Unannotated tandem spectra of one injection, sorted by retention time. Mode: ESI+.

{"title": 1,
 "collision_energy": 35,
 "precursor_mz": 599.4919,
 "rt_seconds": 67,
 "x": [89.0595, 99.9022, 133.0858, 177.1115, 235.7433, 254.7383, 455.7906, 599.4958],
 "i": [100, 30, 69, 43, 32, 38, 38, 72]}

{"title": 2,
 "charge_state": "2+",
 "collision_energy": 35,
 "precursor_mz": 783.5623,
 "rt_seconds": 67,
 "x": [159.6118, 160.5285, 165.4385, 173.4607, 228.4263, 240.4578, 277.9476, 283.1748, 302.8711, 394.1731, 453.9014, 483.0718, 646.1665, 882.4102, 974.5789, 1430.0781],
 "i": [6, 7, 7, 100, 8, 7, 8, 9, 7, 8, 8, 8, 9, 8, 8, 9]}

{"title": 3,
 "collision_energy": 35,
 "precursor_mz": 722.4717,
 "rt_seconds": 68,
 "x": [89.0601, 153.8613, 217.0421, 297.7916, 387.9226, 406.7503, 504.7325, 647.2645, 708.2145],
 "i": [32, 31, 42, 35, 33, 39, 35, 100, 91]}

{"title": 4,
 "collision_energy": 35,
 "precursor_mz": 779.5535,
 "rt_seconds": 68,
 "x": [89.0593, 96.9283, 100.8778, 133.0858, 226.8481, 240.9952, 373.6770, 538.0817],
 "i": [77, 55, 54, 68, 80, 90, 100, 96]}

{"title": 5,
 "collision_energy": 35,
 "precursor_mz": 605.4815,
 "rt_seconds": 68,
 "x": [98.9507, 104.9261, 155.1399, 245.1165, 385.9006, 404.1293, 545.5742, 571.8055],
 "i": [91, 84, 85, 100, 91, 88, 100, 100]}

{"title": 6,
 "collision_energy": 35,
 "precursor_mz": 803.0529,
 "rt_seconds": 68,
 "x": [98.0999, 102.9440, 112.9003, 117.9916, 120.1345, 215.9026, 222.8672, 247.8960, 346.8254, 396.7183, 456.8805, 528.5977, 553.8782, 561.3543, 600.4567, 659.4407],
 "i": [39, 45, 48, 58, 56, 86, 81, 79, 100, 93, 90, 98, 85, 88, 90, 83]}

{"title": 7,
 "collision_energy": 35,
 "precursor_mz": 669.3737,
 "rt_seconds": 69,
 "x": [94.9625, 118.1015, 492.8757, 622.6547, 657.8813],
 "i": [100, 71, 78, 92, 83]}

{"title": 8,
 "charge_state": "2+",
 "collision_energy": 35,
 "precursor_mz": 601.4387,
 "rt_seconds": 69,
 "x": [112.2289, 117.2076, 121.1118, 124.0697, 133.0856, 133.0905, 133.3151, 162.2597, 173.4623, 230.3007, 239.1478, 240.7860, 258.8632, 270.6367, 288.6839, 436.9110, 520.1822, 725.7348, 741.4617, 780.7080],
 "i": [7, 6, 6, 7, 42, 7, 7, 8, 100, 10, 9, 9, 10, 9, 10, 12, 11, 11, 13, 11]}

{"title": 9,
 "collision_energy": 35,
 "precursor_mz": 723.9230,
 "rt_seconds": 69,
 "x": [403.7946, 549.3376, 552.1259, 674.3530],
 "i": [98, 93, 92, 100]}

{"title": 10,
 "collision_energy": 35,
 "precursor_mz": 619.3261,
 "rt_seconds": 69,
 "x": [186.1836, 208.2241, 215.2541, 456.1591, 476.9909],
 "i": [89, 96, 88, 100, 95]}

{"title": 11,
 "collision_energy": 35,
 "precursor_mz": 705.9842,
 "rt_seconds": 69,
 "x": [89.0599, 262.1798, 369.8934, 386.9350, 396.9183, 682.8354],
 "i": [100, 73, 61, 68, 64, 79]}

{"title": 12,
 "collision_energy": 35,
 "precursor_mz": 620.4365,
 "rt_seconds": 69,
 "x": [82.8879, 89.0594, 104.0466, 121.0647, 133.0856, 164.9430, 233.1897, 277.2144, 291.3459, 318.6756, 392.6663, 408.0176, 429.4246, 470.3370, 473.8152, 514.7567, 550.1670, 603.4113, 620.4401],
 "i": [15, 36, 13, 17, 28, 12, 15, 17, 12, 15, 13, 12, 15, 13, 12, 14, 12, 33, 100]}

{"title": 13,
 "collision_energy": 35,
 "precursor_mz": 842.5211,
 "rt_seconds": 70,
 "x": [116.1010, 128.8377, 137.8880, 153.9548, 545.3885, 722.1713],
 "i": [59, 59, 74, 84, 100, 89]}

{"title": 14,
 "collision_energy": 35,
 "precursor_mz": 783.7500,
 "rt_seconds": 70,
 "x": [87.8926, 89.0595, 108.0714, 112.9588, 126.8384, 132.9728, 133.0859, 189.1043, 198.8827, 255.8118, 312.0829, 381.2112, 715.5729, 762.2678],
 "i": [26, 56, 33, 42, 43, 43, 49, 51, 47, 57, 59, 62, 100, 71]}

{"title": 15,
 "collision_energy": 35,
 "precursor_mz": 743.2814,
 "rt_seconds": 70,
 "x": [93.9726, 106.8442, 111.8840, 172.8752, 181.9571, 211.8451, 240.9399, 479.8291, 579.1271, 620.4932, 638.3461],
 "i": [51, 55, 55, 66, 96, 73, 81, 91, 100, 77, 81]}

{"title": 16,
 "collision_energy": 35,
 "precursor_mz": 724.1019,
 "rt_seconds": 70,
 "x": [133.0863, 174.8364, 221.9452, 288.0225, 508.5483],
 "i": [89, 79, 82, 89, 100]}

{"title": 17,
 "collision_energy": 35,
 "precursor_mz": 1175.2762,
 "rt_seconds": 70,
 "x": [109.0719, 113.1390, 116.0423, 344.8061, 425.0671, 458.3367, 490.2933],
 "i": [55, 48, 47, 83, 94, 100, 90]}

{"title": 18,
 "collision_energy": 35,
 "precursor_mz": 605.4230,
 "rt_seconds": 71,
 "x": [74.9993, 93.0281, 126.9432, 337.7879, 432.1322, 480.8513, 605.4235],
 "i": [11, 10, 10, 13, 12, 12, 100]}

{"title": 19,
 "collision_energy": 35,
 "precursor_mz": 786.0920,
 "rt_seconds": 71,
 "x": [88.8981, 89.0595, 91.0258, 93.9498, 103.9470, 128.0426, 133.0856, 167.2102, 192.9008, 706.9247, 760.3228],
 "i": [54, 40, 51, 46, 57, 60, 76, 68, 68, 86, 100]}

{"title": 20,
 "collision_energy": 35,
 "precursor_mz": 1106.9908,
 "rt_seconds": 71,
 "x": [122.1479, 147.1837, 207.9296, 236.1950, 362.0688, 501.3412, 891.6584, 1023.9796],
 "i": [54, 58, 64, 72, 80, 73, 80, 100]}

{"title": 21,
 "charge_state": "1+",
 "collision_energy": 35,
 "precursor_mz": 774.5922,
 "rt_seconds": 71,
 "x": [89.0594, 110.9372, 114.0909, 115.1068, 115.8403, 133.0856, 204.8196, 235.0572, 243.9372, 256.8200, 486.9095, 519.2563, 615.6351, 774.5981],
 "i": [74, 40, 41, 34, 32, 66, 51, 48, 50, 52, 60, 62, 58, 100]}

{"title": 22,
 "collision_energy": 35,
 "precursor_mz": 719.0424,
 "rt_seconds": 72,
 "x": [89.0600, 133.0864, 155.0703, 171.8909, 295.9024, 349.8787, 505.3160, 539.7933, 556.6473],
 "i": [100, 55, 36, 37, 47, 45, 38, 34, 42]}

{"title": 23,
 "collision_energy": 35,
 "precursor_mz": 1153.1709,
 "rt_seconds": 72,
 "x": [121.0293, 138.8361, 159.8327, 165.1981, 177.2011, 177.9489, 264.8476, 266.2208, 287.8852, 358.1869, 641.5699, 796.9089, 896.8810],
 "i": [57, 52, 64, 61, 69, 70, 68, 91, 75, 89, 87, 82, 100]}

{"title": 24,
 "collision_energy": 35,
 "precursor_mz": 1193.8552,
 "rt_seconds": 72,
 "x": [112.9842, 120.9445, 159.1604, 159.8177, 230.8990, 320.3608, 665.2609, 1042.3011, 1128.5487],
 "i": [50, 52, 63, 56, 86, 91, 83, 100, 87]}

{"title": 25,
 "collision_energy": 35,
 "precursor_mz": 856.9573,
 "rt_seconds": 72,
 "x": [96.8606, 133.0848, 146.9426, 209.2280, 242.9788, 311.8984, 379.7752, 456.7974, 523.4188],
 "i": [49, 72, 73, 78, 89, 99, 100, 95, 97]}

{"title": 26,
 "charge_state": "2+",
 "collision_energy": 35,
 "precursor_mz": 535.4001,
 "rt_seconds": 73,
 "x": [128.5471, 133.0856, 147.3249, 147.3422, 147.3521, 147.3625, 147.3713, 160.8211, 163.4783, 167.4678, 173.4606, 177.1118, 180.6828, 181.8026, 213.8947, 218.8781, 279.8227, 368.8341, 483.1406, 497.7614, 531.6521, 814.9102],
 "i": [10, 87, 10, 18, 22, 41, 21, 12, 13, 11, 100, 44, 12, 11, 12, 11, 13, 15, 13, 14, 13, 14]}

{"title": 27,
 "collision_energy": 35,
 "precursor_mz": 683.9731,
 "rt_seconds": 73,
 "x": [89.0594, 123.1558, 227.0371, 236.1014, 272.2893, 305.7173, 369.9557, 431.1535, 523.2161],
 "i": [100, 27, 35, 32, 38, 29, 38, 36, 77]}

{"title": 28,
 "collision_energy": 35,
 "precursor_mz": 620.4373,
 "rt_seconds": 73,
 "x": [89.0595, 133.0858, 142.9777, 153.0813, 156.9301, 215.8237, 254.0262, 277.2155, 335.8980, 603.4074, 620.4391],
 "i": [57, 36, 20, 21, 21, 21, 21, 35, 22, 54, 100]}

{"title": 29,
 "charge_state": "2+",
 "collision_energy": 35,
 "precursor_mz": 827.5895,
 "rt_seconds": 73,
 "x": [155.0441, 173.4604, 317.8453, 340.8746, 447.1370, 542.3077, 725.3672, 1039.9777, 1475.1283],
 "i": [5, 100, 7, 7, 7, 7, 7, 7, 7]}

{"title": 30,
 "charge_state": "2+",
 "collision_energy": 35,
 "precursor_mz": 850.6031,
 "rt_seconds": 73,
 "x": [140.0179, 141.9362, 173.4544, 173.4639, 287.6025, 289.0262, 291.6996, 292.1304, 449.2989, 535.7119, 559.5767, 697.9209, 744.7988, 974.8298, 1216.2034, 1354.7756],
 "i": [8, 8, 30, 100, 9, 10, 11, 13, 13, 12, 11, 12, 13, 14, 13, 14]}

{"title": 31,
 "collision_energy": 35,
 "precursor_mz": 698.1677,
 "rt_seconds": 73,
 "x": [90.0056, 116.0430, 136.9225, 145.9455, 162.0867, 223.1319, 382.9576],
 "i": [77, 81, 87, 87, 87, 100, 86]}

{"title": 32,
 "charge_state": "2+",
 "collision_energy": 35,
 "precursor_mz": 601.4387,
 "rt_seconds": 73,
 "x": [111.5362, 112.4953, 115.4957, 119.6365, 133.0857, 156.3029, 173.4555, 173.4651, 181.9040, 196.3237, 330.1241, 390.4899, 416.2584, 417.2592, 495.8445, 698.3856, 863.1240, 875.5571, 1169.3573],
 "i": [11, 10, 9, 9, 60, 12, 67, 100, 13, 13, 14, 13, 14, 22, 15, 16, 18, 15, 27]}

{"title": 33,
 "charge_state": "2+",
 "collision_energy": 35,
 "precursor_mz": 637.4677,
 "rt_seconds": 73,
 "x": [133.0856, 135.9438, 139.5748, 139.6028, 156.8921, 158.5885, 173.4569, 173.4665, 195.5728, 197.7260, 205.3935, 206.5809, 210.4289, 229.9633, 258.7294, 291.0452, 312.9963, 368.7579, 458.1894, 477.8045, 640.0453, 794.8031],
 "i": [23, 8, 10, 10, 11, 10, 100, 47, 9, 11, 11, 10, 11, 15, 12, 12, 13, 12, 13, 18, 13, 16]}

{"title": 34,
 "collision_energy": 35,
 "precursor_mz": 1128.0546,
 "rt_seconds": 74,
 "x": [108.8878, 121.8370, 135.9029, 143.0064, 190.8727, 209.7669, 213.8612, 359.6804, 417.9050, 693.0072, 973.8207],
 "i": [52, 57, 69, 76, 68, 80, 82, 86, 100, 81, 89]}

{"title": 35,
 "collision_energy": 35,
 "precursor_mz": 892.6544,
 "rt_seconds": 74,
 "x": [92.9702, 133.0856, 171.9221, 200.9968, 204.1337, 212.0771, 338.8065, 476.6732, 623.7842, 675.6155],
 "i": [45, 100, 86, 84, 83, 85, 79, 100, 88, 91]}

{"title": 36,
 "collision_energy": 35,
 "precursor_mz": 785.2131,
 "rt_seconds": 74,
 "x": [86.9146, 89.0597, 123.9229, 124.9161, 136.0117, 151.0403, 214.9273, 242.0321, 274.0350, 311.0165, 382.2644, 427.7017],
 "i": [36, 40, 59, 57, 68, 65, 85, 87, 88, 84, 100, 97]}

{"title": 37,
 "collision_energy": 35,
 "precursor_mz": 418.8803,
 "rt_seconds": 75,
 "x": [71.0853, 90.9765, 149.0230, 229.0315, 282.9044, 343.3693, 350.8919],
 "i": [45, 20, 100, 12, 17, 15, 29]}

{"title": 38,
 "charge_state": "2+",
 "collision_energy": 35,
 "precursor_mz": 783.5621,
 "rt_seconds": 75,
 "x": [133.0856, 154.0142, 173.4606, 190.5240, 266.8528, 324.6083, 404.4197, 548.9086, 927.9133, 1333.6102, 1511.2096, 1522.0570],
 "i": [9, 6, 100, 6, 6, 7, 7, 7, 7, 7, 6, 8]}

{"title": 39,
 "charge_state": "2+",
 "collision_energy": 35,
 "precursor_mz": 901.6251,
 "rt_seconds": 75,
 "x": [161.3058, 173.4595, 178.7672, 181.4536, 203.8085, 209.1180, 219.1068, 244.9734, 302.0348, 341.2250, 356.1909, 541.6011, 740.3306, 1587.6180],
 "i": [8, 100, 7, 7, 7, 8, 9, 9, 8, 8, 10, 10, 9, 10]}

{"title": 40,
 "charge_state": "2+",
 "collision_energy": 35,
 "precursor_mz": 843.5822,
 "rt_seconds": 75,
 "x": [138.1234, 139.4202, 154.5353, 173.4622, 178.2868, 194.8560, 299.3151, 333.9863, 427.8770, 517.8430, 553.8356, 872.1455, 1186.3800, 1191.7070],
 "i": [4, 4, 5, 100, 5, 5, 6, 6, 6, 7, 6, 14, 8, 6]}

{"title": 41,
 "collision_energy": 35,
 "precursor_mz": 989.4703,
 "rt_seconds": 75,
 "x": [112.1046, 122.9864, 133.0857, 147.9372, 161.9346, 288.9293, 617.6884, 655.1171, 718.1964, 788.4922],
 "i": [39, 42, 100, 44, 54, 56, 65, 61, 65, 67]}

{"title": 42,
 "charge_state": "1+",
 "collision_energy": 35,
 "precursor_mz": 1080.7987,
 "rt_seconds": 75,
 "x": [107.1324, 107.9604, 110.1064, 127.9722, 133.0856, 174.1828, 781.8482, 1064.7777],
 "i": [42, 43, 39, 58, 87, 65, 82, 100]}

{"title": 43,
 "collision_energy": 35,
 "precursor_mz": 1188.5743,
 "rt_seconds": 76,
 "x": [217.8600, 347.9622, 438.0016, 487.2094, 494.9059, 1119.5118],
 "i": [66, 75, 78, 81, 78, 100]}

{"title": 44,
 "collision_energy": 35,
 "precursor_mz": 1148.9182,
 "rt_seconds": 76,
 "x": [129.1621, 131.9552, 173.1302, 180.2031, 198.1351, 222.7768, 256.1506, 338.9767, 449.3920, 650.7375, 724.7335, 736.0953, 742.2938, 823.1766, 1041.3063],
 "i": [50, 66, 51, 59, 56, 54, 64, 60, 78, 66, 80, 75, 75, 72, 100]}

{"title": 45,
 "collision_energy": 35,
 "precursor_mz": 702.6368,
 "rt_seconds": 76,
 "x": [85.1015, 87.0445, 89.0601, 103.0394, 107.0711, 117.0915, 131.0708, 133.0867, 161.1180, 167.2129, 175.0971, 177.1132, 221.1398, 227.2010, 265.1662, 265.7735, 271.2650, 283.1764, 315.2920, 448.6754, 503.3104, 685.5146],
 "i": [9, 21, 100, 6, 4, 8, 7, 82, 5, 5, 6, 32, 20, 7, 4, 5, 5, 7, 7, 4, 27, 34]}

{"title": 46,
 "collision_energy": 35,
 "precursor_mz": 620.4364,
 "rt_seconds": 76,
 "x": [78.1031, 87.0437, 89.0594, 133.0856, 150.9020, 177.1121, 214.9581, 222.0185, 233.1892, 249.1471, 277.2158, 321.2408, 491.2845, 499.2932, 599.3580, 603.4102, 620.4402],
 "i": [10, 14, 47, 39, 10, 10, 11, 11, 17, 12, 20, 14, 13, 11, 13, 41, 100]}

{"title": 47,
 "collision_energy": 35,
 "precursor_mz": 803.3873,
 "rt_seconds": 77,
 "x": [87.0439, 89.0595, 94.0785, 104.8649, 133.0854, 158.1411, 197.1340, 251.7640, 265.7776, 376.2484, 747.5103],
 "i": [43, 67, 42, 49, 100, 73, 69, 92, 77, 87, 96]}

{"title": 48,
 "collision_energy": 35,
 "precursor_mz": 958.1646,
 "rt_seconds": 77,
 "x": [109.0848, 124.1554, 133.0855, 155.0587, 177.1119, 188.1665, 243.0503, 413.9141, 752.7933, 885.1162],
 "i": [28, 32, 100, 33, 42, 43, 35, 45, 45, 47]}

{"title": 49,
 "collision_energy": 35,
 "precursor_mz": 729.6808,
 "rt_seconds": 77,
 "x": [87.0445, 89.0601, 102.0680, 129.9951, 133.0867, 146.0941, 173.0716, 177.1131, 262.2978, 389.9772, 464.5010, 525.2436, 581.5715, 586.8555, 707.9258],
 "i": [45, 100, 16, 14, 75, 15, 12, 34, 14, 15, 14, 13, 14, 14, 13]}

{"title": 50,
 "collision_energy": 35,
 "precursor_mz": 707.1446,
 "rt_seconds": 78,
 "x": [87.0442, 89.0601, 97.9025, 101.9595, 133.0864, 151.1147, 341.1079, 373.8186, 458.3220, 472.9746, 610.9301],
 "i": [51, 100, 28, 29, 84, 36, 31, 32, 29, 28, 33]}

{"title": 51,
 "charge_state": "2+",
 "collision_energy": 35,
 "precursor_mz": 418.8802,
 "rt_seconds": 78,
 "x": [89.0593, 90.9765, 96.5105, 101.8568, 106.8228, 143.1716, 149.0230, 153.9219, 173.4560, 173.4649, 180.5108, 189.0349, 194.3598, 204.3960, 207.5166, 226.7496, 247.0308, 277.1082, 282.9047, 288.9218, 350.8929, 382.6639],
 "i": [12, 17, 10, 10, 13, 13, 100, 13, 44, 76, 14, 15, 15, 14, 15, 17, 16, 16, 46, 23, 72, 19]}

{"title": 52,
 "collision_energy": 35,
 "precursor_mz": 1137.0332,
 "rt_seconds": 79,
 "x": [133.0855, 158.1178, 193.1241, 242.0002, 312.9338, 433.1304, 559.3973, 592.8836, 617.1401, 929.4216],
 "i": [100, 74, 81, 91, 95, 97, 92, 98, 95, 94]}

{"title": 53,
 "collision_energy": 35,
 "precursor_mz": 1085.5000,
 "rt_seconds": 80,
 "x": [117.9337, 133.0856, 165.1939, 177.1113, 203.0112, 242.8125, 250.9559, 296.9760, 297.7719, 354.1342, 357.1712, 605.2029],
 "i": [33, 100, 39, 51, 35, 37, 41, 38, 46, 40, 43, 53]}

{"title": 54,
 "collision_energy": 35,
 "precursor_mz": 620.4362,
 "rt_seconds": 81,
 "x": [89.0596, 92.0682, 115.8751, 121.0644, 133.0859, 165.0907, 233.1901, 458.8657, 603.4127, 609.4525, 620.4403],
 "i": [41, 14, 11, 12, 38, 13, 15, 11, 26, 12, 100]}

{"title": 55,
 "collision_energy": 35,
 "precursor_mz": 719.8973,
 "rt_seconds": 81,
 "x": [87.0416, 87.0444, 87.9454, 89.0601, 102.0679, 117.0916, 133.0867, 177.1133, 190.1536, 221.1390, 221.2390, 251.9445, 271.7350, 418.7860, 419.0359, 436.8862, 552.1254, 687.6414],
 "i": [11, 39, 11, 100, 14, 14, 64, 34, 13, 21, 10, 12, 11, 11, 13, 12, 13, 13]}

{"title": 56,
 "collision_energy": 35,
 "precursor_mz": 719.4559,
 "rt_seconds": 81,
 "x": [82.9876, 87.0444, 89.0601, 102.0681, 102.8742, 117.0915, 119.9772, 129.9581, 133.0866, 177.1128, 363.3592, 639.3070, 684.7787, 707.1175],
 "i": [16, 54, 100, 18, 16, 14, 13, 13, 81, 33, 13, 13, 17, 19]}

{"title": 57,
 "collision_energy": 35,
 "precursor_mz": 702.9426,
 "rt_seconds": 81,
 "x": [85.1016, 87.0444, 89.0601, 97.1016, 101.9454, 102.0679, 103.0392, 117.0912, 131.0709, 133.0866, 139.8449, 177.1132, 213.9040, 221.1395, 227.2018, 283.1770, 315.2917, 503.3107, 551.7974, 665.0990, 685.5139, 686.5152],
 "i": [11, 21, 100, 6, 5, 4, 4, 5, 6, 85, 4, 31, 4, 10, 8, 4, 7, 17, 4, 4, 18, 5]}

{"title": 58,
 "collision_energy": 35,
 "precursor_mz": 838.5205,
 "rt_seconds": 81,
 "x": [89.0594, 121.8329, 133.0855, 146.1095, 177.1114, 180.1020, 195.0066, 197.7750, 199.9224, 265.8965, 301.9486, 324.9406, 354.9760, 608.3389],
 "i": [100, 30, 74, 34, 39, 42, 40, 39, 42, 38, 46, 38, 45, 40]}

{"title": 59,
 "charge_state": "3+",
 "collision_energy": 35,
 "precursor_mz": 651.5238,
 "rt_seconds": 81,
 "x": [158.1422, 166.9743, 173.4625, 177.1118, 245.7267, 259.1697, 291.8669, 327.2032, 541.0945, 940.9333, 1256.8947, 1354.8311, 1475.0969],
 "i": [12, 16, 100, 39, 13, 14, 14, 17, 15, 17, 45, 16, 17]}

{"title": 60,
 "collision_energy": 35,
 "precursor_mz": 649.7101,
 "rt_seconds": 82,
 "x": [87.0439, 89.0595, 132.9346, 133.0856, 154.0667, 161.1500, 177.1118, 216.1915, 248.0629, 303.1399],
 "i": [27, 100, 29, 53, 28, 27, 34, 28, 25, 27]}

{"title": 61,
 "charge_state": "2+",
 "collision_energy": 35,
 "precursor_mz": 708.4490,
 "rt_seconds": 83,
 "x": [133.0855, 153.6282, 173.4615, 177.1118, 185.6799, 195.7816, 221.1384, 223.6291, 227.2001, 237.0874, 246.5702, 277.2156, 439.2050, 464.6667, 495.2657, 551.3285, 607.3912, 623.5319, 641.4625, 663.4532, 691.4645, 1019.9609],
 "i": [24, 6, 100, 11, 6, 6, 5, 6, 12, 7, 6, 12, 8, 7, 24, 12, 19, 8, 6, 34, 16, 8]}

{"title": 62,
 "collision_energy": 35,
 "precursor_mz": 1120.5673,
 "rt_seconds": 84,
 "x": [122.8959, 127.0769, 127.0868, 171.0762, 171.9237, 206.1322, 242.7452, 342.6855, 723.8284],
 "i": [67, 65, 62, 81, 78, 91, 79, 95, 100]}

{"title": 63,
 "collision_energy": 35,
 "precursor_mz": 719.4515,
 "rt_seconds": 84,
 "x": [87.0442, 89.0601, 92.0465, 133.0866, 177.1127, 246.1277, 247.1078, 599.1634, 647.2501],
 "i": [24, 100, 16, 56, 39, 17, 17, 21, 17]}

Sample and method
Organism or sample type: Homo sapiens
Instrument: Obitrap ID-X Tribrid
Time: 2-10 days (fresh, pre-placement)
Clinical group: deceased body donor
Material: tibial bone
Method: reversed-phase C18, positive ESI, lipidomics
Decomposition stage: Fresh
Title: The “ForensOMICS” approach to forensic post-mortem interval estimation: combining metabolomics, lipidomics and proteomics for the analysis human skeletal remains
